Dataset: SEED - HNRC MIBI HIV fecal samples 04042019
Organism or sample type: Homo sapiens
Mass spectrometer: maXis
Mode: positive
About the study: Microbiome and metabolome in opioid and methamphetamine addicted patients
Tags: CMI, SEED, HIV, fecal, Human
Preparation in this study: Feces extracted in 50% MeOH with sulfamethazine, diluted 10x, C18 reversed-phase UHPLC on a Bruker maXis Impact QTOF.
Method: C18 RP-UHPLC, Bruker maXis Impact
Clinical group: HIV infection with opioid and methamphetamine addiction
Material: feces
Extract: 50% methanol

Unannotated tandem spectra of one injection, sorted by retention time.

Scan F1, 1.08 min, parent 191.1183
107.0502 4
117.0623 5
118.0666 4
130.0650 100
131.0704 7
132.0798 17
135.0444 11
144.0793 4
149.1087 6

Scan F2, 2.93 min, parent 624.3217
477.9895 4
540.0067 11
558.0165 4
622.0292 100

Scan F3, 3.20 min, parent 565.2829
120.0815 8
128.0724 7
136.0768 13
180.1031 9
201.1219 11
222.1108 8
253.1264 8
404.0909 7
405.0919 14
565.2828 100

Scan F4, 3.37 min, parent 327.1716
84.0807 4
136.0753 42
137.0772 7
149.0614 4
164.0702 100
165.0749 13
180.1021 7
182.0819 15
191.0560 9
209.0541 4

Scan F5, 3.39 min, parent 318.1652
146.0615 44
180.1043 100
213.1051 99
226.0750 74
227.1157 54
241.0976 70
246.1356 86
247.1415 65
257.1638 91
301.1544 60

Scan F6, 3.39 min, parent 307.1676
115.0550 12
124.0763 17
136.0750 73
138.0918 48
147.0438 24
161.0591 14
164.0700 100
171.0436 21
180.1019 19
189.0544 24

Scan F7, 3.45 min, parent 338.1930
89.0595 4
124.0733 10
136.0754 38
164.0697 100
165.0730 8
180.1021 4
182.0814 13
189.0432 6
207.0545 4
233.0703 4

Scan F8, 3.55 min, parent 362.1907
86.0987 20
124.0740 20
159.0926 20
175.1230 17
177.0573 17
180.1008 38
206.1173 100
207.1208 21
221.0974 17
362.1930 52

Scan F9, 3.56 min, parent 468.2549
180.1007 9
256.1055 9
261.1327 10
287.1473 9
301.1640 22
302.1745 20
346.1630 100
347.1621 19
349.1841 15
393.2107 17

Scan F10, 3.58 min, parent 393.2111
99.0448 4
124.0753 15
138.0932 5
149.0591 4
180.1018 100
181.1051 12
297.0737 6
303.1692 13
357.0976 5
391.1986 4

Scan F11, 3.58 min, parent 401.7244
89.0590 100
115.9599 53
151.0416 80
180.1036 54
183.0783 60
209.1270 56
253.1044 45
274.1267 63
305.1592 52
393.2129 49

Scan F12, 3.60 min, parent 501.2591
89.0595 8
180.1018 7
261.1324 5
349.1827 6
393.2094 7
498.2494 19
498.7511 16
499.2155 5
499.2520 5
501.2576 100

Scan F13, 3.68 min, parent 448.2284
99.0439 4
180.1020 5
213.0329 3
305.1558 4
349.1873 5
375.1982 4
393.2059 4
445.2182 4
445.7176 4
448.2277 100

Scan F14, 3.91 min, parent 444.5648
180.1037 4
225.1252 4
316.1528 5
347.1373 16
360.1271 52
361.1290 12
367.1662 100
368.1725 49
369.1765 11
393.2098 6

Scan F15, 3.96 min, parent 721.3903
89.0598 5
133.0862 6
472.2080 51
473.2135 20
474.2174 4
481.2612 4
718.3801 9
718.8869 6
719.3773 5
721.3881 100

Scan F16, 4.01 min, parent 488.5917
89.0604 24
133.0865 22
180.1019 54
349.1841 34
393.2112 37
437.2362 52
474.3563 44
481.2607 55
486.5825 41
488.5891 100

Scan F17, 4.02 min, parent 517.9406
89.0589 3
180.1002 4
393.2090 4
398.3419 100
399.3451 22
400.3493 5
437.2371 3
481.2624 3
517.9406 12

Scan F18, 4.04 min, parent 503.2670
89.0603 16
166.0865 16
180.1028 35
349.1842 26
361.1393 23
393.2090 26
437.2359 42
481.2637 39
501.2578 34
503.2648 100

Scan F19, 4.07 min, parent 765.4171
89.0610 4
133.0847 5
177.1116 5
180.1023 4
481.2590 4
525.2853 4
762.4075 7
762.9122 5
763.4050 3
765.4162 100

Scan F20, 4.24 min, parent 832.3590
124.0747 3
180.1014 100
181.1051 10
303.1696 48
304.1732 13
305.1853 4
403.0973 3
528.1777 3
530.1975 18
531.1981 5

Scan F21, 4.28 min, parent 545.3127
271.1438 25
272.1465 4
297.1593 30
298.1660 22
406.2125 19
419.2201 19
420.2260 28
421.2352 100
422.2392 30
545.3102 28

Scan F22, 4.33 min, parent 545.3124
180.1018 21
271.1441 50
297.1596 47
298.1673 51
406.2098 21
419.2198 33
420.2273 32
421.2367 100
422.2395 45
545.3129 25

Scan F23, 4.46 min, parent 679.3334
166.0866 22
192.1022 100
204.1003 40
220.0961 22
264.0866 32
266.1025 41
301.1538 54
343.1647 33
389.1713 30
492.2477 22

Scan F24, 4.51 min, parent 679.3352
166.0862 12
192.1017 100
193.1054 14
264.0859 21
266.1024 23
301.1547 49
317.1872 20
343.1663 25
389.1707 27
429.1669 14

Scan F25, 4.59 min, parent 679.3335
192.1018 100
204.1009 12
264.0876 15
266.1019 24
301.1538 20
317.1844 22
343.1660 19
389.1700 18
429.1654 12
554.2504 15

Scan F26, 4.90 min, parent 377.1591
98.0060 100
154.0311 18
155.0270 49
172.0426 32
203.0857 23
229.0633 33
250.1563 36
268.1691 9
269.1715 12
300.1344 16

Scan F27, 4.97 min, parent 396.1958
197.1308 4
246.1270 22
247.1304 4
279.2067 4
288.1378 47
289.1435 12
290.1533 86
291.1588 11
352.1673 5
396.1946 100

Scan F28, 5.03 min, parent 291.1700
91.0537 13
117.0703 13
129.0710 10
138.0365 20
140.0521 100
141.0545 13
171.0945 10
197.0732 16
250.1584 78
251.1623 14

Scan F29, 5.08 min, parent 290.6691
105.0677 5
117.0701 10
120.0801 16
129.0687 9
140.0531 100
141.0556 6
171.0945 8
197.0743 16
250.1588 45
251.1624 6

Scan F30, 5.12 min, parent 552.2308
395.2257 93
396.2299 28
413.2368 95
414.2394 21
431.2443 25
493.1927 100
494.1974 34
511.2034 83
512.2057 24
529.2138 36

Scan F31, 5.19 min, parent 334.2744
80.0500 17
334.2736 100

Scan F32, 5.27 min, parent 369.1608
98.0058 100
132.0111 34
138.0378 19
155.0269 75
156.0477 18
169.0798 11
187.0899 14
213.0695 19
250.1575 37
310.1815 14

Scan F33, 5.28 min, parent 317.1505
80.0501 6
121.0882 8
124.0758 14
138.0921 8
180.1020 100
181.1048 7
204.0333 27
206.0488 13
222.0435 25
240.0540 11

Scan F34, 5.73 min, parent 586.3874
142.0261 100
142.9382 67
144.9322 6
165.0905 74
166.0915 10
289.1446 5
568.3727 19
569.3851 5
583.3078 11
584.2985 7

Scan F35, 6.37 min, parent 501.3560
198.9751 4
337.2712 4
407.1948 6
498.3285 6
499.2432 2
499.3406 12
501.3548 100

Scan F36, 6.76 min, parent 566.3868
165.0909 100
166.0942 17
177.0907 6
427.3572 21
428.3665 6
527.2786 4

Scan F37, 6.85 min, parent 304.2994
80.0495 15
304.2998 100

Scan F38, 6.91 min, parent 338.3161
268.2998 100
269.3031 14
338.3164 53

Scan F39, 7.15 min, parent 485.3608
188.0697 12
321.2773 5
413.2314 7
419.2523 5
483.3453 6
485.3577 100

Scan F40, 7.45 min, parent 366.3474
296.3314 100
297.3347 16
298.3308 5
366.3477 64

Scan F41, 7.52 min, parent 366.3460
124.0489 6
126.0665 13
139.0731 10
294.3165 7
296.3343 22
297.3399 7
301.1570 7
364.3329 100
366.3486 28

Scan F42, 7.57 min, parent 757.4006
167.0325 2
251.0979 2
339.1434 13
340.1410 4
353.1532 2
357.1539 13
441.2444 8
442.2504 2
655.3313 3
757.3981 100

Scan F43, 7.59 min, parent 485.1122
263.0481 11
319.1082 20
375.1719 33
431.2364 5
485.1110 100

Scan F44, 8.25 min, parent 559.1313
207.0321 2
223.0627 3
225.0638 2
226.0417 3
227.0384 2
269.0004 2
285.0095 1
356.0711 3
357.0686 5
559.1314 100

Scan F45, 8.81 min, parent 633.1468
223.0620 3
224.0619 1
268.9979 2
299.0611 2
329.2417 2
355.0688 3
356.0695 2
357.0661 6
358.0678 1
633.1492 100

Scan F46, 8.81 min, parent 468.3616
184.8866 10
186.0664 22
187.0730 11
212.2396 14
283.2572 6
305.2831 21
306.2884 9
468.3582 100

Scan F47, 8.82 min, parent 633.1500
223.0645 2
281.0514 2
285.0079 2
287.0090 2
333.1204 4
355.0668 2
357.0675 6
358.0691 2
373.0970 2
633.1495 100

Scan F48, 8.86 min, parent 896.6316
264.2686 11
272.2597 8
282.2792 32
300.2925 12
536.5020 14
554.5132 100
555.5190 41
556.5167 9
572.5246 82
573.5286 30

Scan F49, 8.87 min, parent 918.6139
311.1384 4
632.5493 4
918.6143 100

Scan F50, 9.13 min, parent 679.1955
95.0850 6
142.9383 100
144.9354 6
160.9512 6
264.8444 22
312.2899 6
511.2863 11
536.5020 7
538.5184 59
539.5226 19

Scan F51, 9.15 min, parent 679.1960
142.9381 100
144.9320 5
164.9201 6
264.2626 9
264.8464 26
312.2900 8
369.3495 5
511.2767 8
538.5183 91
539.5202 32

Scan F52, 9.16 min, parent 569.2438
133.0981 4
142.9401 13
159.1162 5
164.9198 100
205.1548 3
264.2633 7
282.2782 13
300.2924 4
554.5229 5

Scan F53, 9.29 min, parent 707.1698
223.0621 1
225.0430 2
285.0103 1
299.0607 2
343.0100 2
355.0728 3
356.0700 2
357.0691 4
361.0258 2
707.1679 100

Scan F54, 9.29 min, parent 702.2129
223.0643 59
225.0423 24
281.0511 32
285.0116 37
299.0609 30
341.0161 28
355.0698 100
356.0710 48
359.0292 46
371.1022 27

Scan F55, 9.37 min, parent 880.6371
266.2847 6
272.2587 9
284.2957 14
520.5121 7
538.5198 100
539.5236 42
540.5295 5
556.5305 72
557.5317 27
558.5397 4

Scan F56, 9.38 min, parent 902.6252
902.4745 1
902.6203 100

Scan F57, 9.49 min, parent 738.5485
484.3208 1
738.5489 100

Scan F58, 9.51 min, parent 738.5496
484.3235 1
738.5496 100

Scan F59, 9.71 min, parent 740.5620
147.0662 1
262.2541 5
263.2527 1
281.0504 2
299.0628 1
341.0150 1
415.0349 1
544.5094 2
545.5107 1
740.5640 100

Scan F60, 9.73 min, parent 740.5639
147.0655 11
149.0435 7
221.0868 6
239.0955 6
281.0504 16
299.0619 16
341.0172 9
359.0315 13
415.0371 6
740.5662 100

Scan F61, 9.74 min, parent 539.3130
142.9378 100
184.8880 8
270.2784 11
281.2946 7
282.2788 40
283.2794 15
299.3070 13
499.2749 15
524.4993 12
537.3385 56

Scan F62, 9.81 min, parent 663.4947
128.0302 3
164.9184 2
334.2330 3
421.2661 12
422.2745 4
530.4610 2
576.4614 13
577.4649 5
645.4880 5
663.4922 100

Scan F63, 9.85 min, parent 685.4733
287.1958 10
369.2471 7
381.2491 4
413.2401 19
414.2468 6
443.2505 6
540.4396 5
655.4678 67
656.4683 22
685.4744 100

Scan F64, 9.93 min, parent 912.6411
841.5013 4
912.6408 100

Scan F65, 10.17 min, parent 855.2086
282.0590 5
299.0638 7
355.0708 10
356.0745 6
357.0694 10
358.0661 6
359.0260 5
430.0882 4
431.0825 5
855.2057 100

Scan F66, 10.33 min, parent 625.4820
393.9693 4
475.9910 4
477.9893 7
540.0060 15
558.0170 4
622.0291 100
623.0314 27
625.4803 10

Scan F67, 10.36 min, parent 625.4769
393.9703 3
475.9961 5
477.9888 7
540.0046 15
541.0098 4
558.0144 4
622.0291 100
623.0305 27
623.4673 3
625.4777 11

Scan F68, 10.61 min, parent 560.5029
185.8915 5
226.9525 4
264.2683 11
560.5064 100

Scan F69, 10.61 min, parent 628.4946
158.9630 8
281.0501 10
560.5021 100
561.5038 25
625.3939 70
625.4827 49
626.4003 36
626.4875 28
628.5018 67

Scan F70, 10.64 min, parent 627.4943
158.9653 4
216.9223 7
226.9485 11
624.0330 24
625.0334 5
625.3896 62
625.4812 40
627.4963 100

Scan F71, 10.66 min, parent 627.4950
158.9671 5
226.9533 8
261.1410 5
357.0729 5
560.5053 6
624.0361 26
625.0272 6
625.3904 82
625.4801 88
627.4950 100

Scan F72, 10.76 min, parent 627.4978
158.9653 5
206.8925 4
216.9257 8
226.9527 11
385.2739 4
624.0319 7
625.3087 5
625.3948 46
625.4824 6
627.4957 100

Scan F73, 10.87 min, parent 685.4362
685.4365 100

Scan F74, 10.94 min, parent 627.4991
216.9208 11
226.9501 17
355.0674 9
624.0348 10
625.3928 96
625.4698 10
627.4979 100

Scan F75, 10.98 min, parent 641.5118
132.9899 4
200.9487 3
216.9245 3
226.9480 3
385.2749 4
484.3898 3
498.4031 4
639.5010 5
641.5120 100
